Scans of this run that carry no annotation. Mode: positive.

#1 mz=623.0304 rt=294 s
'107.028' '168' / '143.113' '157' / '168.002' '193' / '233.192' '165' / '254.919' '162' / '288.056' '171' / '332.968' '176' / '351.962' '209' / '393.973' '223' / '401.194' '160' / '415.969' '237' / '457.974' '174' / '465.120' '171' / '472.153' '174' / '475.998' '432' / '477.990' '570' / '487.951' '162' / '540.012' '570' / '542.014' '204' / '554.100' '168' / '558.009' '606' / '623.030' '1000'

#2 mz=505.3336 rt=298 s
'115.031' '109' / '147.075' '78' / '154.053' '87' / '167.022' '93' / '175.109' '107' / '189.129' '102' / '192.090' '115' / '203.090' '98' / '204.057' '100' / '225.041' '133' / '279.042' '113' / '279.158' '126' / '283.068' '102' / '320.180' '115' / '339.218' '106' / '348.128' '82' / '413.211' '87' / '414.096' '82' / '441.007' '87' / '464.193' '89' / '481.002' '78' / '505.332' '1000'

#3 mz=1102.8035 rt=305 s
'323.154' '123' / '394.268' '88' / '466.470' '110' / '482.953' '92' / '484.930' '88' / '506.160' '103' / '529.957' '103' / '540.798' '112' / '540.915' '268' / '542.911' '221' / '559.490' '107' / '560.054' '99' / '560.895' '688' / '561.901' '110' / '562.896' '1000' / '563.901' '329' / '564.896' '482' / '565.902' '219' / '840.868' '94' / '950.974' '105' / '1100.156' '103' / '1100.380' '90'

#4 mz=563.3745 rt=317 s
'104.955' '132' / '166.160' '92' / '169.019' '135' / '175.144' '94' / '190.035' '96' / '198.863' '152' / '211.062' '103' / '311.100' '99' / '313.162' '99' / '335.141' '96' / '337.127' '92' / '342.870' '117' / '369.946' '107' / '372.090' '85' / '387.210' '121' / '397.209' '97' / '402.955' '96' / '422.990' '96' / '451.226' '99' / '497.082' '87' / '537.498' '130' / '563.376' '1000'

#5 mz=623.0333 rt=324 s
'130.066' '159' / '146.028' '132' / '149.027' '126' / '189.966' '128' / '245.944' '155' / '250.989' '132' / '288.917' '126' / '368.948' '157' / '374.890' '132' / '387.347' '161' / '393.963' '169' / '433.972' '130' / '455.991' '285' / '475.988' '134' / '477.989' '242' / '529.380' '141' / '531.660' '159' / '533.707' '138' / '540.006' '652' / '558.013' '212' / '558.138' '145' / '623.027' '1000'

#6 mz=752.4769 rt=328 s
'86.952' '60' / '134.136' '44' / '192.110' '48' / '244.171' '55' / '264.136' '76' / '266.151' '1000' / '266.197' '71' / '267.155' '294' / '268.149' '54' / '284.162' '97' / '284.713' '67' / '297.015' '52' / '394.224' '52' / '394.264' '58' / '415.048' '49' / '436.008' '43' / '507.300' '54' / '509.316' '121' / '510.305' '47' / '547.067' '45' / '549.124' '53' / '619.837' '49'

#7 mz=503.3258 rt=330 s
'128.055' '25' / '131.007' '22' / '140.007' '23' / '159.069' '23' / '184.991' '23' / '189.014' '20' / '208.965' '20' / '237.100' '23' / '242.152' '99' / '243.160' '20' / '244.170' '1000' / '245.171' '231' / '246.072' '23' / '259.779' '25' / '260.164' '812' / '261.165' '176' / '262.166' '41' / '321.195' '21' / '353.998' '23' / '413.263' '27' / '431.148' '22'

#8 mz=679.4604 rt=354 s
'120.076' '108' / '167.112' '143' / '196.187' '135' / '228.132' '92' / '228.977' '102' / '250.961' '100' / '282.142' '92' / '284.266' '104' / '319.011' '84' / '334.791' '102' / '337.193' '84' / '357.192' '133' / '402.899' '90' / '422.230' '149' / '422.831' '96' / '423.170' '84' / '489.563' '88' / '519.113' '88' / '559.960' '122' / '570.736' '96' / '663.068' '88' / '679.457' '1000'

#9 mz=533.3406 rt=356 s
'147.080' '125' / '235.160' '164' / '256.998' '123' / '259.192' '139' / '260.164' '112' / '274.133' '118' / '274.180' '1000' / '275.183' '280' / '276.159' '344' / '277.265' '112' / '278.210' '130' / '317.181' '112' / '327.017' '132' / '358.930' '128' / '366.201' '112' / '367.301' '148' / '371.071' '153' / '372.953' '137' / '417.200' '134' / '422.990' '118' / '531.028' '132' / '531.309' '109'

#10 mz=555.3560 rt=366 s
'128.913' '44' / '140.073' '42' / '175.102' '44' / '198.096' '41' / '209.079' '40' / '220.062' '63' / '264.002' '44' / '268.169' '143' / '269.175' '59' / '270.184' '836' / '270.268' '42' / '271.187' '184' / '272.195' '51' / '278.179' '44' / '284.176' '44' / '285.075' '52' / '286.179' '1000' / '287.185' '347' / '301.030' '45' / '381.066' '40' / '437.195' '52' / '438.185' '52'

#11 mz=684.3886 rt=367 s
'104.033' '23' / '136.167' '28' / '154.066' '23' / '169.016' '21' / '172.073' '21' / '197.081' '22' / '233.077' '24' / '267.158' '25' / '268.170' '214' / '269.169' '56' / '270.082' '26' / '270.185' '1000' / '270.250' '24' / '271.113' '21' / '271.188' '370' / '272.192' '37' / '274.178' '25' / '301.175' '22' / '437.192' '112' / '438.193' '57' / '555.088' '21' / '667.462' '26'

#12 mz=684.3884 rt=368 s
'102.862' '48' / '135.077' '62' / '173.079' '51' / '215.087' '54' / '254.976' '55' / '268.169' '258' / '269.168' '103' / '270.184' '1000' / '271.187' '298' / '273.124' '52' / '274.139' '52' / '290.148' '67' / '305.259' '66' / '353.191' '61' / '413.275' '55' / '437.190' '210' / '438.191' '179' / '438.223' '69' / '439.198' '73' / '464.985' '55' / '537.885' '62' / '576.960' '53'

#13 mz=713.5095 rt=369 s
'117.089' '133' / '153.051' '129' / '169.021' '139' / '213.881' '104' / '280.258' '203' / '282.278' '256' / '286.179' '117' / '287.176' '119' / '296.202' '340' / '297.296' '109' / '298.297' '129' / '299.263' '100' / '299.305' '1000' / '300.204' '123' / '300.312' '152' / '317.203' '102' / '324.130' '119' / '324.162' '129' / '348.121' '129' / '437.187' '307' / '513.111' '100' / '645.122' '121'

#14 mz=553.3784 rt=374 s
'110.071' '37' / '160.077' '50' / '163.109' '38' / '172.082' '32' / '175.007' '30' / '181.025' '34' / '185.086' '34' / '214.120' '33' / '255.195' '34' / '267.821' '40' / '270.186' '386' / '271.190' '89' / '272.201' '296' / '273.204' '99' / '284.159' '30' / '284.201' '1000' / '285.205' '221' / '285.334' '29' / '286.180' '214' / '287.247' '41' / '288.193' '35' / '288.235' '31'

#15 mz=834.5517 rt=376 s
'125.000' '27' / '163.844' '24' / '239.045' '26' / '247.302' '30' / '268.896' '24' / '272.200' '209' / '273.206' '92' / '288.199' '174' / '289.203' '44' / '292.166' '446' / '293.172' '198' / '294.181' '1000' / '294.245' '27' / '295.184' '154' / '295.706' '24' / '310.181' '62' / '312.190' '66' / '333.190' '37' / '560.393' '26' / '563.355' '95' / '564.352' '55' / '565.373' '113'

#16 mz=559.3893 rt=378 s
'78.108' '22' / '159.066' '25' / '270.184' '675' / '271.188' '90' / '272.200' '934' / '273.204' '211' / '288.150' '22' / '288.195' '1000' / '289.199' '216' / '290.203' '53' / '292.160' '36' / '294.184' '32'

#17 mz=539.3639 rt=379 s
'91.979' '35' / '109.066' '33' / '164.933' '45' / '171.222' '45' / '173.092' '51' / '193.102' '46' / '195.070' '33' / '200.104' '41' / '222.884' '33' / '249.147' '35' / '270.185' '1000' / '271.187' '251' / '271.260' '38' / '272.200' '719' / '273.200' '191' / '274.143' '30' / '290.209' '37' / '296.809' '36' / '382.033' '32' / '403.026' '36' / '465.208' '29' / '537.233' '30'

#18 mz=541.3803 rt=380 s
'115.035' '42' / '115.073' '41' / '133.005' '34' / '135.118' '35' / '136.927' '34' / '140.905' '41' / '149.015' '37' / '157.130' '45' / '207.070' '40' / '237.030' '39' / '252.080' '47' / '269.978' '35' / '270.187' '821' / '271.190' '136' / '271.234' '51' / '272.201' '1000' / '273.201' '169' / '286.177' '41' / '288.195' '38' / '289.201' '35' / '334.003' '35' / '413.947' '38'

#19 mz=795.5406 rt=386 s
'100.946' '101' / '115.035' '99' / '117.089' '101' / '121.027' '119' / '137.131' '99' / '216.874' '139' / '226.963' '145' / '227.160' '99' / '233.171' '106' / '271.185' '128' / '411.139' '150' / '419.172' '123' / '444.835' '152' / '451.188' '104' / '485.315' '97' / '527.174' '104' / '610.921' '126' / '644.072' '121' / '756.457' '104' / '779.511' '130' / '793.055' '101' / '795.543' '1000'

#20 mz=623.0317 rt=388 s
'246.940' '122' / '260.185' '141' / '261.049' '119' / '300.199' '118' / '311.957' '118' / '331.956' '185' / '353.954' '127' / '393.962' '189' / '414.978' '118' / '415.978' '173' / '416.989' '127' / '455.980' '211' / '475.994' '193' / '477.986' '408' / '478.964' '123' / '498.990' '119' / '540.002' '717' / '541.000' '123' / '551.422' '118' / '558.009' '333' / '621.428' '145' / '623.027' '1000'

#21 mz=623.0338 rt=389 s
'205.049' '243' / '214.985' '211' / '301.171' '257' / '305.961' '214' / '323.155' '425' / '324.176' '229' / '373.960' '236' / '393.970' '293' / '415.975' '311' / '416.963' '214' / '431.970' '254' / '434.979' '225' / '455.998' '475' / '475.992' '518' / '477.997' '547' / '482.193' '232' / '506.581' '250' / '540.004' '711' / '542.015' '232' / '558.016' '754' / '620.104' '332' / '623.033' '1000'

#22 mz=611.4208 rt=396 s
'113.001' '52' / '139.112' '42' / '151.958' '44' / '155.009' '45' / '159.065' '42' / '191.155' '39' / '260.060' '41' / '263.234' '45' / '286.203' '41' / '296.199' '175' / '297.213' '40' / '298.081' '53' / '298.217' '676' / '299.219' '237' / '300.195' '51' / '300.297' '47' / '313.362' '42' / '314.100' '53' / '314.211' '1000' / '315.217' '141' / '316.217' '65' / '608.202' '40'

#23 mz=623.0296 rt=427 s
'123.116' '126' / '184.070' '126' / '292.942' '129' / '300.232' '163' / '316.232' '137' / '322.216' '138' / '336.961' '186' / '341.708' '133' / '344.245' '126' / '365.133' '254' / '368.807' '140' / '393.970' '293' / '413.979' '213' / '415.972' '204' / '455.988' '142' / '476.000' '227' / '477.993' '406' / '540.005' '814' / '558.018' '472' / '602.034' '138' / '619.367' '179' / '623.032' '1000'

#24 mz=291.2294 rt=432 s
'105.035' '127' / '120.069' '103' / '135.118' '94' / '146.060' '162' / '147.064' '181' / '148.077' '109' / '161.092' '105' / '173.132' '105' / '175.061' '277' / '175.094' '103' / '176.066' '275' / '177.067' '231' / '184.116' '102' / '188.076' '161' / '189.075' '223' / '196.081' '133' / '203.084' '111' / '203.107' '113' / '237.110' '103' / '249.184' '175' / '288.193' '102' / '289.197' '1000'

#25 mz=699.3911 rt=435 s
'53.024' '63' / '107.964' '48' / '184.075' '334' / '184.102' '63' / '197.070' '49' / '211.127' '83' / '229.055' '60' / '242.285' '49' / '315.105' '299' / '316.114' '59' / '317.217' '55' / '341.201' '50' / '383.079' '48' / '407.278' '318' / '408.283' '113' / '409.286' '71' / '425.249' '49' / '503.252' '106' / '553.331' '119' / '554.336' '68' / '573.945' '56' / '699.390' '1000'

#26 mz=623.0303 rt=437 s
'99.995' '181' / '149.015' '186' / '195.147' '170' / '299.223' '189' / '317.209' '199' / '326.243' '266' / '331.959' '199' / '333.945' '277' / '371.998' '202' / '375.230' '176' / '393.981' '305' / '413.970' '398' / '414.984' '191' / '473.905' '189' / '475.992' '191' / '477.989' '227' / '515.672' '183' / '540.003' '499' / '558.019' '413' / '559.013' '176' / '584.130' '173' / '623.032' '1000'

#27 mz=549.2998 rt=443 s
'90.065' '86' / '104.992' '80' / '135.099' '76' / '140.063' '67' / '149.018' '117' / '209.123' '67' / '225.184' '83' / '233.116' '76' / '234.115' '113' / '241.111' '61' / '271.139' '64' / '281.174' '66' / '319.256' '61' / '333.142' '94' / '343.058' '64' / '347.946' '67' / '374.948' '65' / '379.171' '1000' / '379.238' '97' / '380.171' '162' / '381.187' '64' / '549.302' '87'

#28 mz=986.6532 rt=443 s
'153.127' '60' / '239.961' '73' / '299.201' '86' / '324.238' '75' / '341.302' '397' / '342.309' '140' / '422.295' '59' / '464.314' '228' / '465.320' '204' / '476.726' '73' / '479.266' '60' / '481.464' '61' / '482.322' '1000' / '483.216' '61' / '483.334' '236' / '484.325' '123' / '485.336' '97' / '486.020' '68' / '487.322' '60' / '527.319' '101' / '610.370' '67' / '967.570' '78'

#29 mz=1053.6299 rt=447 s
'173.077' '54' / '379.170' '73' / '389.282' '76' / '429.248' '64' / '443.754' '67' / '450.382' '61' / '528.336' '88' / '539.329' '51' / '543.302' '54' / '546.301' '56' / '546.350' '111' / '548.356' '86' / '549.300' '1000' / '549.386' '71' / '550.304' '265' / '551.306' '70' / '567.341' '53' / '635.604' '61' / '739.430' '53' / '741.529' '52' / '753.622' '72' / '976.080' '56'

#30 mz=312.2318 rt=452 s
'92.063' '217' / '107.051' '1000' / '146.061' '643' / '147.072' '378' / '159.070' '698' / '160.073' '368' / '163.117' '223' / '172.076' '735' / '174.054' '316' / '175.062' '691' / '176.072' '220' / '186.057' '629' / '186.089' '409' / '188.072' '423' / '189.076' '347' / '198.089' '330' / '198.222' '247' / '200.070' '275' / '209.906' '234' / '216.100' '323' / '245.106' '220' / '312.232' '536'

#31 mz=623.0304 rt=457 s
'97.065' '227' / '125.991' '305' / '147.007' '246' / '149.080' '223' / '163.152' '234' / '200.802' '238' / '245.938' '231' / '289.934' '285' / '289.975' '254' / '291.945' '274' / '319.221' '402' / '323.227' '316' / '325.231' '367' / '393.975' '254' / '396.132' '234' / '455.983' '387' / '475.994' '336' / '477.987' '809' / '540.005' '575' / '558.020' '731' / '621.074' '238' / '623.031' '1000'

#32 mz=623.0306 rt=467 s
'100.992' '143' / '109.099' '135' / '296.939' '145' / '310.999' '135' / '311.953' '153' / '331.947' '221' / '350.435' '135' / '352.940' '127' / '379.171' '139' / '393.177' '127' / '393.980' '143' / '403.007' '129' / '416.975' '155' / '434.759' '149' / '455.998' '215' / '457.982' '151' / '475.988' '194' / '540.003' '632' / '545.403' '145' / '558.017' '213' / '620.442' '194' / '623.032' '1000'

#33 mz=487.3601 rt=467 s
'95.047' '140' / '111.043' '57' / '117.989' '118' / '177.088' '134' / '181.059' '124' / '184.067' '93' / '209.048' '73' / '237.872' '81' / '242.295' '71' / '254.211' '122' / '300.947' '73' / '317.203' '73' / '338.383' '120' / '343.176' '61' / '363.220' '93' / '367.225' '77' / '419.176' '136' / '469.415' '67' / '472.292' '53' / '483.569' '108' / '485.091' '63' / '487.360' '1000'

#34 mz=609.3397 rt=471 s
'88.041' '172' / '133.067' '113' / '169.044' '109' / '193.067' '123' / '248.250' '103' / '258.147' '99' / '270.966' '103' / '294.175' '138' / '311.262' '107' / '313.011' '148' / '321.233' '111' / '323.132' '103' / '324.155' '138' / '324.216' '146' / '343.219' '103' / '352.384' '130' / '379.171' '146' / '379.198' '142' / '437.258' '125' / '547.006' '136' / '567.043' '101' / '609.341' '1000'

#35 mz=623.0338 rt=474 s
'105.988' '269' / '124.998' '286' / '126.000' '273' / '238.001' '251' / '243.112' '304' / '267.196' '300' / '279.162' '256' / '285.135' '256' / '290.944' '546' / '328.269' '256' / '351.957' '604' / '353.725' '282' / '373.952' '304' / '392.048' '273' / '415.971' '506' / '455.987' '361' / '477.988' '674' / '540.005' '1000' / '558.015' '753' / '577.528' '256' / '595.751' '260' / '623.036' '564'

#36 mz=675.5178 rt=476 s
'71.942' '67' / '165.070' '69' / '184.073' '62' / '191.089' '69' / '258.831' '82' / '274.287' '71' / '300.078' '82' / '311.254' '61' / '320.219' '78' / '321.240' '1000' / '321.286' '74' / '322.241' '388' / '323.196' '63' / '323.275' '62' / '354.181' '60' / '376.246' '94' / '377.268' '409' / '378.267' '301' / '393.234' '62' / '409.200' '60' / '419.229' '74' / '602.987' '73'

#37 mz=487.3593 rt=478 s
'95.084' '148' / '99.081' '150' / '129.030' '104' / '132.108' '102' / '160.956' '82' / '185.151' '122' / '191.069' '91' / '207.055' '101' / '207.124' '75' / '225.943' '99' / '231.825' '113' / '294.318' '106' / '323.203' '115' / '337.215' '106' / '397.154' '84' / '397.372' '99' / '404.293' '80' / '427.294' '80' / '452.278' '108' / '457.038' '79' / '485.328' '79' / '487.357' '1000'

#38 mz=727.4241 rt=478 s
'86.031' '65' / '146.976' '62' / '196.864' '65' / '250.161' '64' / '254.817' '79' / '292.262' '83' / '314.031' '73' / '374.263' '66' / '375.228' '66' / '376.248' '160' / '376.312' '65' / '377.264' '1000' / '378.264' '78' / '416.303' '70' / '423.305' '79' / '435.306' '230' / '542.498' '78' / '581.367' '116' / '583.371' '61' / '666.484' '116' / '686.494' '69' / '727.420' '392'

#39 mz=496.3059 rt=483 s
'82.945' '57' / '95.086' '92' / '98.063' '79' / '100.105' '64' / '142.948' '99' / '143.029' '67' / '150.124' '65' / '159.068' '125' / '162.050' '66' / '172.072' '65' / '183.060' '68' / '184.084' '68' / '195.138' '68' / '260.164' '1000' / '260.221' '86' / '261.168' '184' / '299.219' '80' / '348.270' '59' / '366.951' '60' / '369.205' '70' / '377.258' '146' / '453.324' '68'

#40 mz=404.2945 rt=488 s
'77.042' '106' / '107.087' '95' / '121.047' '92' / '123.989' '92' / '159.066' '817' / '171.910' '112' / '172.074' '823' / '173.081' '256' / '181.097' '92' / '184.080' '96' / '198.091' '264' / '211.098' '97' / '212.109' '117' / '224.106' '100' / '227.122' '96' / '254.151' '250' / '265.144' '99' / '268.159' '97' / '283.265' '97' / '292.180' '99' / '322.220' '92' / '404.296' '1000'

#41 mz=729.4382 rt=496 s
'109.103' '80' / '184.073' '691' / '199.169' '94' / '205.109' '75' / '215.095' '81' / '239.160' '120' / '315.103' '222' / '333.113' '121' / '339.376' '75' / '349.160' '82' / '349.268' '77' / '402.276' '151' / '411.366' '87' / '437.319' '379' / '531.271' '223' / '543.490' '140' / '583.383' '181' / '584.382' '97' / '589.524' '117' / '685.430' '85' / '686.438' '81' / '729.439' '1000'

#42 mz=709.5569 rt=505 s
'153.122' '35' / '184.076' '113' / '186.078' '32' / '253.071' '33' / '254.050' '35' / '277.225' '35' / '321.002' '41' / '341.176' '29' / '353.060' '35' / '353.108' '31' / '353.206' '31' / '353.266' '1000' / '354.268' '202' / '355.271' '66' / '362.017' '31' / '368.326' '31' / '377.229' '37' / '377.298' '58' / '378.333' '79' / '379.281' '681' / '380.284' '216' / '380.346' '36'

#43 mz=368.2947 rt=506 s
'98.984' '44' / '117.071' '48' / '146.059' '49' / '156.172' '62' / '159.068' '203' / '162.052' '47' / '172.075' '262' / '173.077' '69' / '175.062' '49' / '184.075' '114' / '186.092' '45' / '204.259' '65' / '214.127' '49' / '228.134' '47' / '230.160' '70' / '256.301' '51' / '257.301' '57' / '263.741' '56' / '332.163' '45' / '336.153' '56' / '349.219' '45' / '368.294' '1000'

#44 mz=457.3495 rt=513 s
'96.084' '132' / '121.104' '97' / '125.096' '121' / '144.082' '106' / '145.103' '130' / '146.064' '106' / '160.097' '148' / '167.122' '163' / '168.080' '126' / '174.048' '108' / '175.981' '156' / '211.096' '119' / '239.090' '108' / '271.182' '154' / '287.230' '128' / '313.204' '99' / '313.292' '134' / '314.208' '104' / '382.356' '132' / '438.335' '108' / '455.290' '93' / '457.350' '1000'

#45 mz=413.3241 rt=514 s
'91.053' '92' / '97.101' '141' / '102.059' '141' / '123.116' '98' / '124.086' '108' / '133.104' '90' / '144.101' '84' / '146.052' '117' / '160.074' '80' / '181.158' '102' / '195.080' '115' / '199.177' '143' / '213.913' '88' / '227.122' '123' / '262.255' '123' / '276.134' '86' / '283.262' '90' / '284.179' '102' / '312.329' '106' / '356.246' '72' / '372.904' '104' / '413.323' '1000'

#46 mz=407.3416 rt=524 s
'98.094' '78' / '109.097' '147' / '124.998' '89' / '153.817' '92' / '166.062' '81' / '175.115' '88' / '182.087' '100' / '183.085' '86' / '184.073' '213' / '196.098' '67' / '197.945' '110' / '238.145' '69' / '260.172' '71' / '264.264' '262' / '264.288' '103' / '265.269' '99' / '273.150' '72' / '280.852' '72' / '294.321' '100' / '368.174' '92' / '405.389' '69' / '407.340' '1000'

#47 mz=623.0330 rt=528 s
'47.021' '211' / '103.074' '263' / '115.086' '204' / '180.840' '207' / '184.077' '292' / '212.181' '215' / '244.929' '207' / '248.980' '233' / '264.266' '1000' / '282.280' '292' / '282.880' '215' / '283.263' '489' / '287.951' '230' / '354.945' '259' / '373.963' '296' / '384.801' '222' / '393.968' '385' / '395.741' '233' / '454.293' '218' / '540.010' '666' / '541.016' '326' / '623.028' '804'

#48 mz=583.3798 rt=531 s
'201.128' '139' / '239.163' '198' / '262.142' '127' / '263.137' '135' / '264.269' '333' / '269.195' '150' / '283.260' '428' / '291.154' '137' / '301.171' '194' / '317.182' '165' / '321.982' '127' / '325.204' '131' / '335.067' '156' / '335.206' '143' / '335.745' '152' / '381.271' '171' / '385.216' '205' / '393.206' '131' / '410.133' '133' / '421.257' '192' / '437.326' '234' / '583.377' '1000'

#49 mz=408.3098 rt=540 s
'56.039' '381' / '125.000' '373' / '134.087' '418' / '151.092' '441' / '159.071' '717' / '160.067' '373' / '165.106' '396' / '172.074' '657' / '179.117' '425' / '182.083' '620' / '184.072' '1000' / '195.098' '448' / '200.107' '403' / '209.077' '418' / '209.195' '448' / '229.097' '418' / '250.175' '463' / '264.270' '784' / '286.182' '493' / '391.289' '455' / '392.344' '411' / '392.990' '493'

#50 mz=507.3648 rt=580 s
'95.082' '122' / '109.099' '132' / '114.092' '149' / '123.116' '130' / '132.104' '139' / '133.083' '175' / '149.136' '146' / '174.147' '127' / '193.078' '166' / '195.099' '396' / '205.158' '125' / '230.154' '156' / '241.837' '149' / '252.266' '173' / '264.736' '130' / '313.273' '245' / '314.276' '173' / '367.316' '153' / '445.312' '132' / '451.336' '127' / '505.239' '127' / '507.365' '1000'

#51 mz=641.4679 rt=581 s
'131.050' '132' / '163.109' '132' / '207.134' '167' / '234.148' '284' / '235.136' '134' / '260.123' '130' / '262.146' '191' / '278.139' '196' / '280.154' '1000' / '281.158' '147' / '298.166' '294' / '299.170' '191' / '303.220' '149' / '314.225' '125' / '340.182' '187' / '410.286' '200' / '473.267' '147' / '477.319' '480' / '478.319' '355' / '532.291' '140' / '584.392' '234' / '639.447' '158'

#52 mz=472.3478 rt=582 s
'87.050' '170' / '107.045' '157' / '107.884' '180' / '125.083' '147' / '135.044' '212' / '137.066' '160' / '143.089' '137' / '153.054' '1000' / '154.056' '142' / '155.073' '155' / '155.101' '157' / '156.071' '142' / '168.175' '157' / '169.094' '262' / '171.063' '292' / '214.175' '167' / '248.091' '140' / '250.253' '160' / '283.192' '147' / '283.265' '162' / '360.214' '137' / '469.403' '157'

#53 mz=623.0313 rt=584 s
'212.090' '189' / '230.097' '203' / '234.148' '248' / '249.163' '186' / '264.270' '1000' / '265.272' '507' / '296.371' '186' / '298.178' '237' / '312.052' '203' / '322.161' '200' / '393.973' '186' / '456.042' '200' / '462.794' '186' / '477.987' '372' / '479.043' '180' / '485.828' '192' / '537.517' '217' / '540.008' '941' / '558.020' '515' / '616.847' '180' / '620.379' '270' / '623.031' '972'

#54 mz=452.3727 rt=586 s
'87.046' '61' / '119.095' '67' / '136.114' '156' / '146.115' '76' / '150.091' '130' / '155.104' '123' / '157.073' '61' / '164.107' '66' / '167.070' '61' / '182.114' '65' / '189.015' '223' / '210.111' '109' / '211.114' '63' / '223.116' '71' / '228.123' '91' / '297.008' '63' / '301.143' '507' / '301.179' '108' / '302.140' '133' / '328.215' '58' / '413.266' '1000' / '414.270' '283'

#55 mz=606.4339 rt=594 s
'157.122' '149' / '163.109' '145' / '171.121' '149' / '202.032' '154' / '217.122' '465' / '235.134' '145' / '248.123' '147' / '258.146' '340' / '264.269' '346' / '276.159' '1000' / '277.159' '246' / '322.164' '368' / '323.172' '298' / '336.178' '415' / '337.188' '252' / '364.166' '197' / '434.300' '404' / '435.300' '151' / '494.304' '211' / '603.371' '228' / '603.422' '292' / '606.436' '355'

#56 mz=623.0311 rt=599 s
'79.052' '160' / '87.041' '167' / '128.081' '158' / '131.164' '185' / '211.087' '259' / '233.174' '167' / '247.934' '163' / '264.267' '1000' / '265.273' '697' / '282.276' '377' / '284.286' '170' / '357.150' '165' / '371.097' '170' / '393.969' '167' / '457.982' '197' / '475.990' '160' / '540.002' '670' / '541.004' '219' / '558.014' '254' / '605.606' '182' / '620.368' '229' / '623.028' '938'

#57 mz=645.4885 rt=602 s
'82.064' '89' / '83.086' '106' / '95.087' '98' / '115.073' '170' / '136.945' '92' / '189.134' '88' / '213.872' '102' / '223.862' '103' / '231.156' '94' / '235.133' '98' / '253.144' '100' / '262.250' '125' / '264.268' '1000' / '265.266' '159' / '280.271' '142' / '292.292' '94' / '371.166' '97' / '382.320' '97' / '439.843' '91' / '505.404' '92' / '594.412' '102' / '645.487' '475'

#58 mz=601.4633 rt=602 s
'81.069' '100' / '87.046' '110' / '111.120' '85' / '115.077' '93' / '140.956' '117' / '154.085' '90' / '157.876' '102' / '215.130' '97' / '229.160' '127' / '235.206' '95' / '264.164' '88' / '264.277' '98' / '288.191' '85' / '323.160' '120' / '333.229' '92' / '432.375' '98' / '473.282' '105' / '498.279' '88' / '529.486' '112' / '543.385' '93' / '559.466' '103' / '601.467' '1000'

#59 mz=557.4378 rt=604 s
'117.071' '43' / '121.091' '47' / '163.142' '50' / '203.912' '48' / '205.106' '50' / '234.174' '42' / '239.130' '49' / '251.080' '56' / '252.070' '51' / '257.218' '46' / '282.289' '58' / '296.333' '60' / '311.321' '43' / '336.131' '42' / '374.321' '51' / '399.237' '43' / '457.282' '52' / '495.348' '46' / '515.323' '45' / '554.563' '43' / '555.409' '65' / '557.436' '1000'

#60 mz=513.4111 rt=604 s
'95.064' '52' / '98.984' '34' / '110.967' '37' / '130.062' '31' / '133.088' '43' / '138.125' '37' / '230.981' '42' / '256.266' '84' / '258.145' '62' / '266.249' '37' / '292.792' '35' / '303.175' '38' / '311.300' '32' / '381.796' '51' / '401.219' '46' / '408.774' '46' / '443.272' '41' / '457.291' '62' / '458.291' '43' / '471.791' '34' / '511.478' '39' / '513.413' '1000'

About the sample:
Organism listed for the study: Homo sapiens
Acquired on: maXis
Preparation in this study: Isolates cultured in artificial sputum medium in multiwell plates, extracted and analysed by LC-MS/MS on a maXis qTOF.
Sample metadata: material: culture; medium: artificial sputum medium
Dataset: CF Strains ASM Media
